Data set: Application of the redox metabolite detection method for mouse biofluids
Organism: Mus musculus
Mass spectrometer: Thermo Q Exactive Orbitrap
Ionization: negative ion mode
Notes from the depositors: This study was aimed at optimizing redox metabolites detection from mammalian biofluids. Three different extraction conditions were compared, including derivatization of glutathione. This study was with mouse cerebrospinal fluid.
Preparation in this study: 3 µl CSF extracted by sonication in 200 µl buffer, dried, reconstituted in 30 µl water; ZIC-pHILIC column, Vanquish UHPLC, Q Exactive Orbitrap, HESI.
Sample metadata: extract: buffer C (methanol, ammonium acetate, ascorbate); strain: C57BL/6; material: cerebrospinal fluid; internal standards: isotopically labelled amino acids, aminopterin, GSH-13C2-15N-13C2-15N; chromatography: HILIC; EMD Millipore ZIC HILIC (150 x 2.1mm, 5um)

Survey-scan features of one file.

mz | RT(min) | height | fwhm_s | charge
268.976 | 10.77 | 2.9e4 | 11 | -
131.071 | 10.77 | 2.7e4 | 20 | -
340.204 | 10.77 | 2.5e4 | 7 | -
199.134 | 10.77 | 2.4e4 | 28 | -
352.042 | 10.77 | 2.2e4 | 15 | -
460.978 | 10.77 | 2.2e4 | 7 | -
387.970 | 10.77 | 1.9e4 | 4 | -
96.977 | 10.80 | 9.7e4 | 22 | -
710.991 | 10.80 | 8.2e4 | 35 | -
116.035 | 10.80 | 6.2e4 | 137 | -
556.980 | 10.80 | 5.2e4 | 14 | -
478.975 | 10.80 | 5.2e4 | 10 | -
328.938 | 10.80 | 4.9e4 | 14 | -
114.020 | 10.80 | 3.5e4 | 77 | -
212.002 | 10.80 | 3.4e4 | 63 | -
96.009 | 10.80 | 2.7e4 | 9 | -
112.999 | 10.80 | 2.7e4 | 26 | -
200.972 | 10.80 | 2.6e4 | 11 | -
690.012 | 10.80 | 2.4e4 | 31 | -
388.020 | 10.80 | 2.1e4 | 11 | -
255.225 | 10.80 | 2.1e4 | 7 | -
74.025 | 10.80 | 2.0e4 | 24 | -
309.992 | 10.82 | 5.5e4 | 26 | -
307.048 | 10.82 | 4.2e4 | 9 | -
135.023 | 10.84 | 1.6e5 | 20 | -
474.964 | 10.84 | 1.3e5 | 28 | -
161.046 | 10.84 | 8.2e4 | 28 | -
228.984 | 10.84 | 7.1e4 | 46 | -
207.023 | 10.84 | 6.3e4 | 9 | -
134.988 | 10.84 | 6.2e4 | 24 | -
169.087 | 10.84 | 5.4e4 | 50 | -
438.008 | 10.84 | 4.0e4 | 15 | -
86.001 | 10.84 | 3.8e4 | 17 | -
207.028 | 10.84 | 3.0e4 | 11 | -
459.990 | 10.84 | 2.6e4 | 18 | -
97.030 | 10.84 | 2.5e4 | 11 | -
732.972 | 10.84 | 2.5e4 | 13 | -
257.240 | 10.84 | 1.9e4 | 9 | -
444.008 | 10.84 | 1.8e4 | 13 | -
251.165 | 10.84 | 1.8e4 | 11 | -
482.961 | 10.84 | 1.7e4 | 9 | -
280.207 | 10.84 | 1.7e4 | 7 | -
423.010 | 10.86 | 6.9e4 | 11 | -
572.944 | 10.86 | 2.6e4 | 16 | -
95.980 | 10.87 | 1.6e5 | 24 | -
704.975 | 10.87 | 9.0e4 | 26 | -
682.992 | 10.87 | 7.5e4 | 26 | 1
279.053 | 10.87 | 4.2e4 | 18 | -
134.047 | 10.87 | 3.9e4 | 15 | -
133.066 | 10.87 | 3.8e4 | 24 | -
466.987 | 10.87 | 3.5e4 | 16 | -
496.957 | 10.87 | 2.7e4 | 35 | -
231.001 | 10.87 | 2.6e4 | 12 | -
389.018 | 10.87 | 2.6e4 | 17 | -
105.056 | 10.87 | 2.6e4 | 37 | -
346.948 | 10.87 | 2.5e4 | 11 | -
934.975 | 10.87 | 2.4e4 | 11 | -
233.191 | 10.87 | 2.4e4 | 7 | -
207.004 | 10.91 | 7.6e4 | 20 | -
445.004 | 10.91 | 6.5e4 | 20 | -
438.994 | 10.91 | 6.1e4 | 22 | -
534.969 | 10.91 | 5.8e4 | 12 | -
89.006 | 10.91 | 4.9e4 | 20 | -
220.147 | 10.91 | 3.8e4 | 9 | -
166.051 | 10.91 | 3.2e4 | 26 | -
151.076 | 10.91 | 2.8e4 | 11 | -
438.982 | 10.91 | 2.7e4 | 12 | -
475.969 | 10.91 | 2.4e4 | 15 | -
225.186 | 10.91 | 2.1e4 | 17 | -
363.069 | 10.91 | 1.9e4 | 15 | -
675.013 | 10.91 | 1.9e4 | 24 | -
533.206 | 10.91 | 1.9e4 | 22 | -
201.113 | 10.91 | 1.8e4 | 15 | -
135.039 | 10.95 | 7.5e4 | 17 | -
423.053 | 10.95 | 6.7e4 | 18 | -
135.072 | 10.95 | 6.1e4 | 20 | -
453.987 | 10.95 | 5.2e4 | 14 | 1
135.012 | 10.95 | 5.0e4 | 20 | -
726.958 | 10.95 | 4.8e4 | 35 | -
135.015 | 10.95 | 3.7e4 | 11 | -
248.983 | 10.95 | 3.3e4 | 9 | -
242.221 | 10.95 | 2.5e4 | 8 | -
440.998 | 10.95 | 1.8e4 | 13 | -
669.001 | 10.97 | 1.7e4 | 15 | -
689.010 | 10.98 | 1.4e5 | 29 | -
365.035 | 10.98 | 9.5e4 | 28 | -
244.962 | 10.98 | 6.5e4 | 45 | -
244.970 | 10.98 | 5.4e4 | 21 | -
111.045 | 10.98 | 3.7e4 | 42 | -
131.071 | 10.98 | 2.9e4 | 31 | -
223.134 | 10.98 | 2.9e4 | 29 | -
149.061 | 10.98 | 2.7e4 | 17 | -
112.999 | 10.98 | 2.7e4 | 72 | -
696.994 | 10.98 | 2.7e4 | 19 | -
125.061 | 10.98 | 2.4e4 | 35 | -
213.150 | 10.98 | 2.4e4 | 11 | -
251.165 | 10.98 | 2.1e4 | 7 | -
501.201 | 10.98 | 1.7e4 | 9 | -
667.026 | 11.02 | 7.3e4 | 28 | -
150.002 | 11.02 | 4.0e4 | 166 | -
